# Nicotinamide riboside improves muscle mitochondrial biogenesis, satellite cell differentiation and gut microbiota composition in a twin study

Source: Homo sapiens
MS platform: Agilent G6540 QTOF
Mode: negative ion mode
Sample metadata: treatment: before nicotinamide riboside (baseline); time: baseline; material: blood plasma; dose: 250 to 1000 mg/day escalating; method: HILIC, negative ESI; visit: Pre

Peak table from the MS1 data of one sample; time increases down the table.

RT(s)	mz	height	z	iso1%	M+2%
708	853.010	8.9e2	-	-	-
708	937.007	8.8e2	-	-	-
709	492.997	1.2e3	-	-	-
709	559.002	1.0e3	-	-	-
709	470.995	1.2e3	-	-	-
709	599.001	1.2e3	-	-	-
709	680.999	1.1e3	-	-	-
709	699.002	1.1e3	-	-	-
709	446.995	1.1e3	-	-	-
709	316.990	1.0e3	-	-	-
709	865.002	9.3e2	-	-	-
709	525.002	8.8e2	-	-	-
709	753.010	8.5e2	-	-	-
709	785.010	8.3e2	-	-	-
710	510.997	1.2e3	-	-	-
710	613.004	1.2e3	-	-	-
710	336.992	1.2e3	-	-	-
710	839.001	8.6e2	-	-	-
710	206.990	8.4e2	-	-	-
710	689.002	8.2e2	-	-	-
711	735.002	1.1e3	-	-	-
711	650.998	1.1e3	-	-	-
711	330.999	1.0e3	-	-	-
711	811.004	1.0e3	-	-	-
711	727.011	9.1e2	-	-	-
711	692.996	9.0e2	-	-	-
711	721.003	8.9e2	-	-	-
711	430.996	1.1e3	-	-	-
711	784.999	8.7e2	-	-	-
711	939.009	8.5e2	-	-	-
711	302.988	8.3e2	-	-	-
712	378.998	1.1e3	-	-	-
712	514.998	1.1e3	-	-	-
712	250.993	1.0e3	-	-	-
712	684.995	9.7e2	-	-	-
712	777.012	9.3e2	-	-	-
712	883.007	9.2e2	-	-	-
712	805.009	8.9e2	-	-	-
712	1017.009	8.4e2	-	-	-
712	558.993	1.1e3	-	-	-
712	423.002	1.1e3	-	-	-
712	775.002	1.1e3	-	-	-
712	625.000	1.0e3	-	-	-
712	247.002	1.0e3	-	-	-
712	722.995	9.5e2	-	-	-
713	659.000	1.2e3	-	-	-
713	291.001	1.2e3	-	-	-
713	633.000	1.1e3	-	-	-
713	815.005	9.3e2	-	-	-
713	360.988	8.7e2	-	-	-
714	286.985	1.1e3	-	-	-
714	382.994	1.1e3	-	-	-
714	807.005	9.0e2	-	-	-
714	851.000	8.4e2	-	-	-
714	424.993	1.2e3	-	-	-
714	420.997	1.2e3	-	-	-
714	715.001	1.1e3	-	-	-
714	716.996	9.5e2	-	-	-
714	416.993	9.5e2	-	-	-
714	901.004	8.5e2	-	-	-
715	496.996	1.2e3	-	-	-
715	280.985	1.2e3	-	-	-
715	478.998	1.1e3	-	-	-
715	681.003	1.1e3	-	-	-
715	292.987	1.0e3	-	-	-
715	691.002	1.0e3	-	-	-
715	352.985	9.9e2	-	-	-
716	346.995	1.2e3	-	-	-
716	560.997	1.2e3	-	-	-
716	236.984	8.5e2	-	-	-
716	971.009	8.0e2	-	-	-
716	979.011	7.8e2	-	-	-
716	889.007	7.7e2	-	-	-
716	498.996	1.2e3	-	-	-
716	346.999	1.1e3	-	-	-
716	786.999	1.1e3	-	-	-
716	212.995	8.9e2	-	-	-
716	801.004	8.7e2	-	-	-
716	909.004	7.9e2	-	-	-
717	673.001	9.6e2	-	-	-
717	951.005	8.4e2	-	-	-
717	871.004	8.3e2	-	-	-
717	901.013	8.3e2	-	-	-
717	354.990	1.2e3	-	-	-
717	542.995	1.2e3	-	-	-
717	751.004	1.0e3	-	-	-
717	697.006	1.0e3	-	-	-
717	877.005	8.9e2	-	-	-
717	781.007	8.7e2	-	-	-
717	867.003	8.5e2	-	-	-
717	292.991	8.2e2	-	-	-
717	824.996	8.2e2	-	-	-
717	977.002	7.8e2	-	-	-
718	436.993	1.2e3	-	-	-
718	596.998	1.2e3	-	-	-
718	448.994	1.1e3	-	-	-
718	252.991	1.1e3	-	-	-
718	719.004	1.1e3	-	-	-
718	274.993	1.0e3	-	-	-
718	794.997	8.0e2	-	-	-
718	943.009	7.9e2	-	-	-
718	282.998	7.8e2	-	-	-
719	256.986	1.2e3	-	-	-
719	647.001	1.1e3	-	-	-
719	711.003	1.1e3	-	-	-
719	651.007	1.0e3	-	-	-
719	749.001	9.6e2	-	-	-
719	690.996	9.6e2	-	-	-
719	884.999	9.1e2	-	-	-
719	771.004	8.6e2	-	-	-
719	720.996	8.2e2	-	-	-
719	248.996	7.8e2	-	-	-
719	709.002	1.1e3	-	-	-
719	799.004	1.1e3	-	-	-
719	366.988	1.0e3	-	-	-
719	607.011	8.7e2	-	-	-
719	168.990	8.6e2	-	-	-
719	905.012	7.9e2	-	-	-
720	692.993	1.1e3	-	-	-
720	821.009	1.0e3	-	-	-
720	284.997	8.9e2	-	-	-
720	857.006	8.5e2	-	-	-
720	809.005	1.1e3	-	-	-
720	779.009	1.1e3	-	-	-
720	475.000	1.1e3	-	-	-
720	306.995	1.0e3	-	-	-
720	638.996	9.5e2	-	-	-
720	789.005	9.4e2	-	-	-
720	837.014	8.7e2	-	-	-
720	238.995	8.4e2	-	-	-
720	831.013	7.7e2	-	-	-
720	242.989	7.7e2	-	-	-
721	547.002	1.2e3	-	-	-
721	302.992	1.2e3	-	-	-
721	745.005	1.1e3	-	-	-
721	683.003	1.1e3	-	-	-
721	552.995	1.1e3	-	-	-
721	364.996	9.9e2	-	-	-
721	895.005	8.8e2	-	-	-
721	947.002	8.4e2	-	-	-
721	959.005	8.0e2	-	-	-
722	558.998	1.1e3	-	-	-
722	113.989	8.6e2	-	-	-
722	841.014	8.4e2	-	-	-
722	758.991	8.4e2	-	-	-
722	476.990	1.2e3	-	-	-
722	484.996	1.2e3	-	-	-
722	725.003	1.1e3	-	-	-
722	650.997	1.1e3	-	-	-
722	665.001	1.1e3	-	-	-
722	583.001	1.0e3	-	-	-
722	310.994	9.5e2	-	-	-
722	362.990	9.4e2	-	-	-
722	839.011	8.6e2	-	-	-
723	538.996	1.2e3	-	-	-
723	674.995	1.1e3	-	-	-
723	428.997	1.1e3	-	-	-
723	875.007	9.0e2	-	-	-
723	927.001	7.8e2	-	-	-
723	383.000	1.2e3	-	-	-
723	587.001	1.2e3	-	-	-
723	354.994	1.1e3	-	-	-
723	597.003	1.1e3	-	-	-
723	579.001	1.0e3	-	-	-
723	869.007	8.7e2	-	-	-
723	348.997	8.5e2	-	-	-
723	576.993	8.5e2	-	-	-
723	863.006	8.1e2	-	-	-
723	881.002	7.8e2	-	-	-
724	630.998	1.2e3	-	-	-
724	646.995	1.2e3	-	-	-
724	342.990	1.2e3	-	-	-
724	677.001	1.1e3	-	-	-
724	506.993	1.1e3	-	-	-
724	436.999	1.1e3	-	-	-
724	703.001	9.7e2	-	-	-
724	805.001	9.3e2	-	-	-
724	223.000	8.0e2	-	-	-
725	378.994	1.1e3	-	-	-
725	662.994	9.3e2	-	-	-
725	330.996	9.2e2	-	-	-
725	310.997	7.8e2	-	-	-
725	546.995	1.2e3	-	-	-
725	590.994	1.1e3	-	-	-
725	729.000	1.1e3	-	-	-
725	478.991	1.0e3	-	-	-
725	889.015	9.6e2	-	-	-
725	352.994	9.4e2	-	-	-
726	435.002	1.2e3	-	-	-
726	366.990	1.0e3	-	-	-
726	586.996	1.0e3	-	-	-
726	558.992	1.0e3	-	-	-
726	298.995	9.9e2	-	-	-
726	669.001	9.8e2	-	-	-
726	259.001	9.5e2	-	-	-
726	813.004	7.9e2	-	-	-
726	119.036	7.7e2	-	-	-
727	432.998	1.2e3	-	-	-
727	733.005	1.1e3	-	-	-
727	891.003	9.9e2	-	-	-
